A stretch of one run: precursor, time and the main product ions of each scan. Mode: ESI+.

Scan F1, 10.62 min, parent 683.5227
m/z (Th)	Height (%)
681.4137	36
681.3193	32
680.4613	28
680.3950	19
638.8780	16
620.5405	16
617.5112	59
614.3438	16
613.3369	36
586.3808	15
557.3384	15
550.7607	17
545.1572	20
447.8925	23
444.8664	28
431.7443	16
430.9116	19
403.2194	18
401.8458	16
385.9840	17
379.9105	31
362.9228	22
308.8861	16
271.1262	16
263.1219	35
243.9382	16
226.9504	100
159.0196	17

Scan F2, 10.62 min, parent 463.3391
m/z (Th)	Height (%)
461.7747	49
461.2714	44
461.1586	72
453.3073	54
421.2477	53
396.7913	54
393.2117	49
376.1322	49
375.1563	47
362.7067	84
326.8702	51
320.8641	65
294.9342	47
250.1391	53
226.9460	94
158.9651	100
149.0237	56
135.0525	51

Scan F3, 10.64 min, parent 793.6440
m/z (Th)	Height (%)
789.4269	52
774.3132	53
744.4100	43
728.8058	54
709.3542	53
626.4542	43
581.3319	47
556.7656	45
547.2924	66
538.3437	48
537.3027	100
522.5902	52
508.5506	52
497.3074	61
472.9098	43
455.1101	52
393.3027	53
362.9289	57
357.1568	49
320.8651	97
313.2645	57
294.9514	43
252.9357	54
226.9488	42
213.1259	44
199.0235	53
189.1212	48
158.9645	42

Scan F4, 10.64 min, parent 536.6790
m/z (Th)	Height (%)
534.6053	97
534.4996	55
534.3707	89
533.8142	100
502.8713	59
453.7949	56
441.3010	80
401.9258	61
392.2772	76
371.1527	59
362.9192	58
362.2068	68
352.8035	68
318.7843	92
316.7920	71
313.2844	58
289.7859	56
287.7872	58
285.3380	65
284.1022	70
274.8535	86
271.3214	76
226.9500	62
220.8354	64
207.0941	58
200.9541	77
184.8855	82
128.1583	61

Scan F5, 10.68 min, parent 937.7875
m/z (Th)	Height (%)
935.6198	8
866.4733	8
802.8092	10
765.9749	8
739.5707	9
733.3917	9
702.8719	10
698.5303	7
670.4733	9
611.3452	8
600.0947	8
595.4139	7
583.2662	9
559.5405	8
523.6028	21
523.4968	8
522.5965	100
498.8955	7
456.6873	8
430.9200	16
320.8683	9
319.1808	7
313.2743	8
311.3645	8
257.1536	7
226.9495	38
129.9831	7
103.0129	7

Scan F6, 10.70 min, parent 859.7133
m/z (Th)	Height (%)
856.5903	4
793.5046	4
789.4846	4
757.6006	6
714.7618	4
592.8180	8
580.3451	4
574.3200	4
565.0906	4
558.2842	5
534.8090	4
495.5822	4
472.4595	5
459.2770	4
443.3071	10
442.2995	30
441.2968	100
434.2550	4
352.8903	4
320.8756	5
303.1565	4
301.0914	4
286.2470	4
267.9658	4
251.0345	4
249.1493	4
226.9540	6
158.9725	4

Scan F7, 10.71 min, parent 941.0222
m/z (Th)	Height (%)
937.6743	24
770.8683	13
734.8156	12
697.5482	9
634.8769	10
629.2453	13
575.3698	9
545.3864	11
524.6030	18
523.5995	85
522.5970	100
521.3273	10
505.2539	11
498.8986	11
494.5881	9
468.3719	9
401.8389	9
390.2625	9
362.9291	14
287.2007	9
263.1240	9
244.9203	11
227.9547	10
226.9498	31
191.0725	9
156.1371	9
138.1370	11
135.1245	9

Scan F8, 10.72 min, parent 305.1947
m/z (Th)	Height (%)
303.1008	100
293.8866	56
276.1654	55
235.1284	55
206.9685	65
172.1079	88
164.1094	68

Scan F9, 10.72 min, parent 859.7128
m/z (Th)	Height (%)
856.5202	4
845.6401	4
808.4469	5
805.9703	4
647.7534	5
635.9001	4
552.8245	5
524.8183	5
522.6049	4
506.4444	4
495.9211	4
479.7721	4
449.1697	4
443.2968	7
442.2989	38
441.2969	100
441.2418	4
439.2833	5
382.9880	6
362.9234	5
358.2076	5
354.3647	4
321.8710	5
320.8522	6
315.1483	8
226.9514	7
196.9126	5
128.9551	5

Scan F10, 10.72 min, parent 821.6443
m/z (Th)	Height (%)
819.4731	51
818.6302	35
809.0695	32
760.6418	36
756.5097	32
751.7761	38
702.8879	36
688.5054	37
682.4665	45
567.3446	40
565.3163	66
530.2898	31
510.3079	41
483.8609	32
480.5483	38
430.9051	32
428.2006	38
404.8204	33
399.2622	34
395.2437	41
391.2538	32
362.2378	41
320.8649	37
299.1606	32
243.0241	32
226.9495	100
158.9607	33
149.1327	31

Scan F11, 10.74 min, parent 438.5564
m/z (Th)	Height (%)
436.3867	56
435.2254	72
406.2627	72
403.8235	74
397.9105	76
385.1756	74
371.1636	72
352.1238	100
315.1536	90
220.2179	82
214.2490	82
201.1010	76
184.8922	76
149.0985	88

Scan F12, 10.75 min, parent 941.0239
m/z (Th)	Height (%)
938.6693	8
937.6722	8
765.5723	7
741.5681	8
727.1794	8
702.8586	14
617.5357	8
581.2652	10
566.8890	8
525.4197	7
524.5969	19
523.5980	19
522.5936	100
520.5771	9
483.3002	8
463.3799	9
462.4507	8
443.3172	8
430.9117	11
362.9309	12
333.2121	7
294.9346	8
292.9624	8
280.1813	8
256.2224	8
252.8726	7
237.2201	9
226.9472	22

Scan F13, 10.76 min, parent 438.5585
m/z (Th)	Height (%)
436.3292	60
406.1938	79
399.1692	61
396.2917	61
390.8591	68
372.9622	61
372.1594	61
371.1624	100
352.8106	72
348.3243	89
333.1679	67
329.2563	93
322.8633	72
320.8532	63
315.1467	82
312.1086	72
306.8850	77
305.8087	81
282.8119	70
265.1868	74
263.1296	79
212.2317	67
185.8949	77
174.0815	88
149.0205	79
104.9751	98
73.0882	63

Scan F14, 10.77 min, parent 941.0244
m/z (Th)	Height (%)
938.6545	14
937.6738	13
894.5681	7
839.6120	7
837.4339	7
709.6292	10
702.8723	9
686.7551	8
634.8827	10
567.8976	7
566.8828	8
536.7974	7
536.2442	7
523.5953	33
522.9946	8
522.5957	100
517.0178	7
502.4425	7
494.5998	7
474.8922	7
394.0486	7
390.2888	8
388.8472	7
372.1018	8
272.2496	8
265.9662	8
226.9496	29
139.0737	8

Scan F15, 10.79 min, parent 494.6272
m/z (Th)	Height (%)
493.0516	17
492.5410	26
492.3048	13
491.4179	14
479.5262	15
472.2285	13
471.7908	13
452.4664	13
451.4992	15
434.2823	13
413.0974	17
411.1944	14
380.8436	14
362.9206	58
357.1573	14
347.9862	17
336.8074	18
324.7970	14
294.9344	15
286.1819	15
276.7798	15
270.3118	24
264.1020	17
228.1973	15
227.9538	13
226.9505	100
188.9047	16
158.9629	18

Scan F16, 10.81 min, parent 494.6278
m/z (Th)	Height (%)
492.6893	19
492.5545	28
492.3845	14
491.2547	15
463.2769	21
457.2601	14
456.8304	17
453.7814	21
447.3351	14
426.7917	15
426.1423	14
379.9043	13
375.1409	15
362.9211	33
359.0052	13
296.1929	14
289.7921	16
284.1889	17
270.3095	23
265.7929	13
249.0509	19
242.2837	16
237.1582	14
226.9499	100
199.0933	15
158.9609	21
156.9856	15
97.1028	18

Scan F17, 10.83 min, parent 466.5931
m/z (Th)	Height (%)
463.7815	93
463.3175	88
463.2838	83
457.6865	67
446.8393	50
424.5136	46
382.2203	54
377.2408	66
369.7908	44
355.1849	54
352.8049	82
341.2077	46
332.8143	68
331.1768	56
294.9890	48
287.1426	44
265.9662	100
252.8787	46
243.2843	54
242.2837	80
226.9518	65
199.0038	76
158.9626	59
149.0178	50
127.8858	70
113.0293	59

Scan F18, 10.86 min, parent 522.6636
m/z (Th)	Height (%)
520.5775	35
520.3171	22
519.3248	21
518.8198	23
507.4253	25
481.1065	22
456.8423	23
456.1088	23
425.9012	28
421.2606	21
410.7634	26
405.8137	23
388.8424	27
383.3227	22
374.9681	21
355.8795	21
320.8601	50
289.2207	20
271.3139	35
270.3122	100
269.1134	22
226.9540	39
184.8900	59
142.9401	34
138.1041	20
133.0848	24
129.0025	21
122.0905	23

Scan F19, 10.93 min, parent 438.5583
m/z (Th)	Height (%)
436.3375	100
435.1743	50
431.2310	57
424.1479	57
406.2197	77
396.7866	49
373.1564	56
372.1463	37
371.1648	75
369.1665	47
369.0977	49
363.3621	54
316.1611	52
315.0333	49
307.3694	62
304.3345	61
301.1711	51
277.1374	46
253.8761	52
242.2853	52
239.9891	59
227.0892	56
214.2576	66
210.1088	57
184.8834	49
167.0382	66
159.0821	49
128.9546	46

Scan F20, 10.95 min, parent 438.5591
m/z (Th)	Height (%)
436.2819	28
435.8316	58
432.8992	44
406.2185	36
403.8954	50
391.8479	38
381.3733	38
372.1523	41
371.1650	100
371.0474	49
369.1866	43
368.2007	36
341.6750	44
336.1245	39
323.8766	44
315.1527	48
307.1854	40
296.0086	58
287.3317	50
249.9474	43
242.2788	87
226.9638	70
214.2485	45
184.8858	36
146.9822	48

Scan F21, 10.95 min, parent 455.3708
m/z (Th)	Height (%)
453.4846	100
453.3077	34
453.2781	32
453.2357	27
452.8097	28
452.4835	85
452.2914	32
439.3277	29
359.2021	25
321.8705	27
320.8594	23
318.8748	36
315.1619	30
313.7779	29
294.9345	28
294.1250	29
292.7444	29
283.2610	28
256.2696	25
229.2391	39
228.2327	45
209.0865	32
202.2456	30
201.0530	27
184.8894	54
182.8977	27
175.0194	37

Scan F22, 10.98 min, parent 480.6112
m/z (Th)	Height (%)
478.4731	10
478.2961	14
477.2927	10
464.5241	9
443.3001	10
442.4008	13
442.3013	45
442.1695	10
441.2964	100
441.1030	10
415.1312	10
398.0055	13
371.1584	24
367.3000	10
352.2693	9
339.2329	10
336.1974	12
317.0896	9
311.1956	15
297.2356	10
293.1803	12
286.9809	10
270.3192	10
256.3146	10
256.0407	9
254.2830	10
199.1696	10
128.9503	11

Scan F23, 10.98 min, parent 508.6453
m/z (Th)	Height (%)
506.5653	41
505.3246	38
504.0950	40
442.2909	47
441.3789	41
441.2917	63
439.1533	38
426.1761	49
374.8829	41
373.1587	41
371.1759	68
323.1928	39
323.1499	42
316.7885	59
306.9133	50
306.8875	66
288.7975	42
284.8138	50
284.2901	39
270.3094	43
256.2976	54
256.2569	38
245.9394	48
217.1365	37
184.8886	45
171.0648	38
158.9627	100
145.0942	43

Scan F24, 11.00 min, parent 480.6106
m/z (Th)	Height (%)
478.5031	33
473.7264	30
472.8908	28
465.5279	32
442.2969	50
441.2946	100
433.3377	49
384.8352	36
369.1911	33
352.8107	25
343.1328	30
338.3754	32
320.8391	34
313.7951	32
289.1897	36
284.7028	42
278.0696	29
272.8114	29
257.2935	29
256.2944	33
254.2857	27
226.9426	31
208.9453	32
139.0315	34
131.0332	26
127.1491	31
123.1127	27
99.1155	29

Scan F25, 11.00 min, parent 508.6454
m/z (Th)	Height (%)
506.5625	29
505.2166	19
451.1783	16
448.4812	16
442.3051	18
441.2975	100
440.1460	16
439.1530	16
412.9562	17
376.2016	16
362.9265	22
334.8010	19
331.1549	15
317.0999	18
301.0318	15
289.1660	21
285.3109	17
284.3536	15
276.2672	23
270.3169	17
256.2625	18
243.2810	15
243.1165	15
242.2887	16
188.2026	21
184.8919	16
167.0197	25
157.0457	15

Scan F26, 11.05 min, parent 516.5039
m/z (Th)	Height (%)
516.5085	89
514.5422	53
514.3044	78
514.1035	73
513.7922	89
482.2457	100
474.4742	56
468.9049	91
455.7894	95
447.0495	69
427.7837	69
355.9240	64
346.2958	73
321.8666	69
320.8570	67
288.2159	76
287.0684	84
281.1178	82
264.9309	75
256.9648	75
245.1533	69
226.9570	71
216.9194	71
199.1666	89
197.0716	93
184.8919	95
183.1075	87

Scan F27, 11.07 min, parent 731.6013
m/z (Th)	Height (%)
729.5485	32
728.6536	25
728.4620	41
727.4525	36
696.4259	30
666.7295	21
642.3726	22
640.3787	44
625.1036	22
592.8430	23
566.8761	23
519.3366	28
494.5786	22
492.5476	22
484.1828	22
480.5482	27
438.3434	22
416.1931	27
374.9860	23
362.9170	37
343.1912	23
227.0172	33
226.9516	100
216.1459	23
208.7522	22
208.1000	25
184.8916	26
139.0759	34

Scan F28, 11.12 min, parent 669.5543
m/z (Th)	Height (%)
667.3976	89
666.9963	33
666.8010	36
653.6592	30
639.8929	28
626.0788	28
602.4622	46
572.2633	29
519.3181	30
518.3707	34
498.8993	41
467.2632	28
462.9712	27
430.9129	54
405.9363	26
395.0123	32
388.8582	27
375.2132	30
367.3751	31
363.9197	30
313.2746	26
311.2882	29
283.2599	28
249.1134	30
235.1333	28
226.9477	100
158.9635	51
129.9893	28

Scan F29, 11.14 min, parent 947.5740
m/z (Th)	Height (%)
945.6248	48
926.4565	32
812.7816	31
811.5333	30
709.3030	36
707.3130	46
651.4059	32
637.9198	31
622.2720	38
621.2866	31
592.8148	32
531.5151	32
520.2654	34
517.2501	50
503.2331	51
502.3647	32
497.1860	33
456.3144	33
455.3081	58
444.8664	32
432.9383	40
397.2257	37
383.2113	36
320.8662	32
280.1411	31
228.9517	31
226.9524	100
145.1055	37

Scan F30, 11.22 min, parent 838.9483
m/z (Th)	Height (%)
836.3867	8
835.6098	8
771.4825	13
770.8592	15
703.8818	13
702.8678	24
634.8827	14
607.4089	9
605.9039	8
585.4174	8
566.8949	18
565.2443	12
537.9036	8
525.8342	9
498.9090	12
472.7352	9
437.2617	8
430.9173	28
392.1076	9
384.0745	9
362.9252	15
346.2144	8
305.0611	9
295.9707	9
229.1486	8
226.9514	100
158.9630	15
90.0335	9

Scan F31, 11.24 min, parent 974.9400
m/z (Th)	Height (%)
972.8094	11
971.5528	11
887.5953	11
879.5889	10
840.0439	15
812.7101	10
811.8083	10
788.5365	10
703.8656	16
702.8577	13
697.2247	11
651.4586	10
634.8881	17
577.3388	10
566.8951	14
455.3147	12
436.8573	10
401.8253	11
388.8586	12
367.8982	11
362.9275	38
359.8691	10
347.2032	10
265.9551	11
228.9554	10
226.9518	100
201.9565	11
158.9625	17

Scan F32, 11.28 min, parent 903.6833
m/z (Th)	Height (%)
838.8381	13
770.8566	14
702.8705	17
663.3105	12
662.3044	43
661.3013	100
660.2906	15
634.8740	16
631.2535	13
593.2822	13
591.2725	13
587.2594	15
581.2096	22
575.2669	44
555.2401	13
548.2607	12
547.2660	13
537.2186	27
519.2343	13
516.2427	24
515.2415	42
473.2309	18
462.2463	15
459.2165	14
430.9137	15
422.2384	16
362.9286	37
226.9490	46

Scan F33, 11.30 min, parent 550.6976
m/z (Th)	Height (%)
548.6027	7
548.4777	5
548.4472	4
547.4368	4
536.2368	5
515.2880	4
503.2413	4
498.3620	4
498.2859	26
497.3439	6
497.2758	100
482.8112	4
481.2547	7
466.2642	4
455.0223	4
441.2136	4
440.7910	4
397.2331	4
364.1729	5
363.1604	4
312.2934	4
307.1065	6
296.3354	4
251.0500	4
245.1395	5
162.9400	4
136.9199	4
95.0872	5

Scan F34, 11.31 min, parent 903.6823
m/z (Th)	Height (%)
901.5549	13
871.5586	13
871.5176	25
702.8542	14
662.3027	32
661.3001	100
634.8685	13
631.2450	14
613.2346	14
594.2716	11
576.2688	32
575.6178	12
575.2632	62
566.8928	19
549.2764	12
547.2673	14
537.2177	11
520.2360	21
517.2502	13
516.2414	30
515.2397	46
498.8987	11
492.2592	12
487.2411	11
473.2310	15
430.9106	12
362.9268	13
226.9499	76

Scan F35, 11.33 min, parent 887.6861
m/z (Th)	Height (%)
885.5842	7
870.5566	5
610.2684	14
609.2668	41
608.2642	11
607.2986	7
606.2755	5
593.2674	8
592.2633	24
591.2596	100
590.2507	5
577.2574	5
576.2634	4
575.2629	5
561.2446	5
560.2274	10
559.2323	17
550.2582	9
549.2460	15
531.2369	28
521.2444	5
515.2412	8
503.2397	4
498.8972	4
485.2351	4
459.2176	6
226.9493	13
158.9640	4

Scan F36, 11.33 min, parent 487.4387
m/z (Th)	Height (%)
485.7905	72
485.4086	50
485.3438	31
485.2887	100
467.4173	32
455.4646	33
415.2589	35
319.1361	40
309.2206	40
285.8176	36
278.2743	32
265.9577	37
249.9964	32
232.8589	44
226.9491	47
220.2049	35
217.9456	38
184.8884	41

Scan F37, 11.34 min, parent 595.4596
m/z (Th)	Height (%)
593.3077	51
592.6245	52
592.4037	73
558.5453	100
547.2688	57
526.3204	54
525.2769	59
522.6014	54
520.8286	54
498.2695	52
457.8334	55
456.8247	58
443.9183	52
388.8481	76
362.9236	78
353.3965	57
321.8831	55
320.8674	58
312.3276	65
294.2532	52
283.2602	53
263.1448	49
254.3037	63
254.2796	48
242.9201	48
226.9502	88
170.1931	64
157.8941	63

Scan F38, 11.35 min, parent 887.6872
m/z (Th)	Height (%)
885.6841	5
885.5881	9
870.5633	5
869.5616	8
828.5473	5
827.5456	17
610.2774	17
609.3578	5
609.2701	38
608.2648	10
607.2833	7
594.2783	5
593.2701	9
592.2625	37
591.2598	100
590.2554	8
575.2665	5
560.2380	11
559.2337	24
549.2490	15
548.2382	7
547.2637	5
533.2504	6
532.2406	9
531.2376	31
487.2475	6
469.3262	6
430.9136	4

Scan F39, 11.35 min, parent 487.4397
m/z (Th)	Height (%)
485.7842	47
485.5586	18
485.3477	32
485.2895	100
481.1657	18
478.5544	24
451.8583	25
450.2649	18
449.7794	23
427.7045	18
423.1441	23
421.2631	27
421.2222	27
419.2517	21
352.8960	19
349.0856	28
302.8190	20
289.1858	25
284.1186	20
275.1959	31
271.1371	21
244.1225	23
228.2331	21
216.9242	20

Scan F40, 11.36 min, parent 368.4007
m/z (Th)	Height (%)
366.1898	20
366.1397	17
350.3472	8
327.3479	16
326.3379	36
320.8705	10
319.6560	8
308.3308	21
301.2074	9
298.0931	7
289.2196	8
283.3190	18
282.3151	100
281.3107	7
273.2417	7
252.8725	7
246.8508	7
231.0968	5
206.0981	8
185.8805	8
184.8861	8
129.9893	8

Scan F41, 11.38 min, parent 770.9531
m/z (Th)	Height (%)
768.5284	9
702.8635	11
701.3890	15
687.3530	12
635.7206	10
634.8762	14
634.7175	11
605.8920	10
566.8881	19
566.8010	10
540.9073	9
498.9053	15
495.2973	10
433.9745	10
432.9358	9
430.9698	13
430.9122	47
400.2781	11
373.1840	11
362.9285	31
355.1948	9
294.9434	13
267.0787	9
265.9624	9
226.9524	100
200.9562	11
186.0730	11
158.9623	31

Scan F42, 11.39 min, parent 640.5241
m/z (Th)	Height (%)
638.6841	37
638.5094	51
637.6942	48
637.3927	52
605.0595	29
574.4929	32
574.3832	29
572.5056	29
507.8755	37
473.6686	35
437.1893	39
415.2065	34
409.2949	29
333.9447	36
323.3274	34
310.3282	32
302.8567	35
301.2139	28
283.2635	100
269.1969	37
255.2346	34
243.9391	28
235.1148	29
226.9544	41
165.0122	29
133.9810	31
109.0799	27
103.0406	43

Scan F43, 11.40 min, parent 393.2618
m/z (Th)	Height (%)
391.2664	23
391.2119	31
375.1773	35
370.8264	23
354.1146	23
352.7976	25
297.0827	24
277.7628	35
226.9550	19
158.9653	100
139.0589	35
120.8460	27

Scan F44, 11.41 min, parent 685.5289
m/z (Th)	Height (%)
683.9240	9
683.6219	9
683.5109	9
683.4305	100
682.6169	8
637.5018	11
597.3046	9
531.2620	8
485.2939	9
458.2666	8
430.9092	8
410.1400	9
407.2076	8
403.3130	8
380.9273	8
378.8986	8
331.1731	9
328.1469	10
318.2155	9
311.2567	9
301.1303	8
273.0664	9
257.1006	8
252.8708	8
248.1054	9
226.9463	16
214.1455	11
129.0490	8

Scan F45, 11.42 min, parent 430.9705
m/z (Th)	Height (%)
429.3167	29
429.2563	4
429.2417	5
429.2067	4
429.1750	5
428.3946	5
428.2834	10
397.7448	8
385.2157	5
362.9267	11
361.2316	8
358.3250	6
321.1438	5
311.3004	5
297.0140	5
294.9459	6
252.8834	5
227.9561	10
226.9505	100
195.1277	5
183.0580	5
158.9620	25
153.0527	5
129.9843	6
122.9817	6
90.9720	5

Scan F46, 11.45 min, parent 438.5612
m/z (Th)	Height (%)
436.3651	42
419.9354	45
399.2071	42
396.9042	54
372.1658	36
371.1756	100
370.2290	40
358.1258	43
304.9691	45
301.0545	47
242.2751	42
197.9653	40
186.8798	42
185.0696	40
172.1039	51
165.0042	40

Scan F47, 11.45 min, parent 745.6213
m/z (Th)	Height (%)
743.6078	44
743.4224	71
742.6831	48
742.6041	66
720.5728	48
612.9508	44
609.8507	44
534.6024	43
496.9505	44
491.2704	44
484.3739	48
472.9042	62
456.8286	51
441.2091	67
431.9075	61
406.9463	48
368.9894	45
345.1580	47
341.2279	52
294.9395	48
284.8491	55
283.2593	46
260.9956	48
240.9079	54
226.9522	100
200.9454	54
185.0723	46
125.0986	54

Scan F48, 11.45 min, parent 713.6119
m/z (Th)	Height (%)
711.6593	33
711.4301	100
710.9783	29
709.4791	27
694.8437	29
666.5115	27
647.0193	27
643.4150	39
601.6270	28
582.4664	34
535.3020	28
531.3403	27
508.9458	29
499.3091	27
484.3783	27
481.2255	27
442.8680	27
437.2344	27
430.9041	27
396.3335	30
388.8492	27
361.3644	30
320.8660	33
283.2526	27
227.1964	27
226.9530	47
224.1023	28
174.0702	34

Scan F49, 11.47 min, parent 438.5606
m/z (Th)	Height (%)
436.4145	37
436.3479	34
436.2095	27
436.0861	39
435.2262	42
396.9870	41
385.3172	41
376.6511	48
372.1636	40
371.1590	100
321.8646	35
316.2976	36
306.9111	47
301.1647	32
301.1163	45
300.9610	32
294.2799	41
285.2919	28
284.2921	76
258.0171	36
214.2586	31
147.0149	36
139.0495	34
102.8667	48

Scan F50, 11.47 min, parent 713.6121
m/z (Th)	Height (%)
711.4896	48
711.4201	100
676.5569	45
608.4059	39
515.3826	39
514.3259	37
494.5757	40
481.2817	41
474.7984	45
440.8784	42
440.3103	38
440.1976	37
437.7750	37
421.3594	46
419.2215	50
388.8685	43
371.1642	39
362.9243	56
353.8036	39
350.7967	39
335.1377	38
313.1695	40
238.9625	37
228.9603	37
227.9557	44
226.9525	61
195.0665	43
158.9634	37

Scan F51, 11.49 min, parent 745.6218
m/z (Th)	Height (%)
743.4391	53
742.6169	24
640.8521	21
619.3743	23
605.3611	32
602.3242	26
597.2310	28
588.1612	28
533.2725	22
510.3661	27
494.5702	27
472.9310	23
471.9188	22
471.2835	24
469.9193	30
433.2893	21
388.8534	22
369.3176	21
341.0472	26
327.1955	25
325.2616	27
321.8787	21
276.2654	23
252.8769	23
239.1901	21
226.9490	100
166.0948	22
158.9622	56

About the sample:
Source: Cyanobacteria
MS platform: maXis
Preparation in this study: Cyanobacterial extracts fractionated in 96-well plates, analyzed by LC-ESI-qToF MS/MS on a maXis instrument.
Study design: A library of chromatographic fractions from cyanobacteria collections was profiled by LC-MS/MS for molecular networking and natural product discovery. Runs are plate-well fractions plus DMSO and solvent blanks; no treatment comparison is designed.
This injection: method: LC-ESI-qToF MS/MS, maXis
Project: Cyanobacteria
Repository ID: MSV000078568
